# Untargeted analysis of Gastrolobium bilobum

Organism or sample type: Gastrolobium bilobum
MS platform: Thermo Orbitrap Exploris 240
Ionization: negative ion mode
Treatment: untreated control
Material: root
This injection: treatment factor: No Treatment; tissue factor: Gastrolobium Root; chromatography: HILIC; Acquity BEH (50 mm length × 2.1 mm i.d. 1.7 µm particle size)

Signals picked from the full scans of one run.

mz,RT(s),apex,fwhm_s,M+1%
91.004,122,4.8e7,1,-
61.988,122,1.3e6,2,-
217.083,123,1.1e6,1,11
61.988,123,1.2e6,1,-
89.024,123,7.2e5,3,4
91.004,123,4.8e7,2,-
455.102,124,6.3e6,2,-
505.099,124,1.0e6,2,-
232.931,124,2.3e6,2,16
187.942,124,2.1e6,2,-
229.937,124,1.1e6,2,5
387.114,125,6.3e7,1,14
231.932,125,2.0e7,2,-
341.109,125,7.4e6,1,14
683.225,125,1.1e6,1,27
475.131,125,1.1e6,1,20
456.105,125,1.0e6,2,24
729.230,125,6.0e5,1,25
404.105,125,8.3e6,2,14
607.173,125,8.5e5,1,23
91.004,125,4.9e7,3,2
112.986,125,4.8e6,1,-
377.086,125,1.4e6,3,16
89.024,125,6.6e5,1,-
281.088,126,1.7e6,1,14
299.919,126,7.8e5,2,13
89.024,126,7.3e5,1,-
112.986,126,5.8e6,2,-
89.024,126,8.3e5,6,-
245.043,127,1.5e6,1,7
104.035,127,7.1e5,1,-
337.078,128,9.6e6,1,13
92.007,128,1.1e6,2,-
175.047,128,6.5e5,1,-
133.014,128,9.7e6,1,5
131.046,128,3.8e6,1,5
271.974,128,9.4e5,1,12
285.082,128,8.7e5,1,9
199.034,129,7.4e5,2,-
91.004,129,4.7e7,2,-
112.986,129,5.7e6,1,-
146.046,130,4.0e6,1,6
223.061,130,5.9e5,1,-
165.040,130,1.2e6,6,-
179.056,130,1.0e6,5,8
299.919,130,7.2e5,5,-
225.062,130,4.3e6,1,7
61.988,130,2.0e6,1,-
215.033,130,1.7e6,1,8
242.052,130,8.2e5,1,7
293.049,130,7.9e5,1,-
91.004,131,4.7e7,1,-
112.986,131,5.9e6,6,-
332.084,131,5.9e5,1,12
387.115,132,2.0e6,1,13
404.105,132,1.6e6,1,16
262.057,133,7.8e5,1,11
61.988,133,1.6e6,0,-
91.004,134,4.7e7,2,2
92.007,135,1.1e6,1,-
296.982,135,7.0e5,10,7
231.932,135,2.0e7,2,-
267.072,135,3.2e6,1,9
232.931,135,2.2e6,2,15
229.937,135,1.1e6,2,4
133.014,135,7.6e6,2,-
187.942,135,2.2e6,2,-
191.020,135,1.3e6,2,-
89.024,135,7.3e5,4,-
365.049,135,6.6e5,1,10
92.007,135,1.0e6,1,-
134.865,136,9.8e5,6,-
245.984,136,1.3e6,2,-
132.868,136,1.3e6,6,-
230.991,136,1.1e6,1,8
237.898,136,9.2e5,1,-
176.936,136,5.4e6,2,-
194.946,137,1.8e7,2,0
96.970,137,1.3e7,2,-
142.975,137,9.1e5,2,-
292.923,137,1.1e7,2,-
390.900,137,1.7e6,2,-
91.005,138,7.9e5,1,-
112.986,138,2.9e6,1,-
92.007,138,1.1e6,2,-
237.898,138,9.1e5,2,-
230.991,138,1.3e6,2,7
92.007,139,1.1e6,1,-
112.986,139,4.2e6,1,-
89.024,139,6.7e5,2,-
133.014,139,6.8e6,3,5
96.970,139,2.4e6,1,-
91.004,139,4.8e7,4,2
187.942,139,1.6e6,3,-
132.868,139,1.6e6,5,-
231.932,140,1.6e7,3,-
232.931,140,1.8e6,3,16
191.020,140,1.6e6,3,7
229.937,140,8.7e5,3,-
89.024,140,6.3e5,1,-
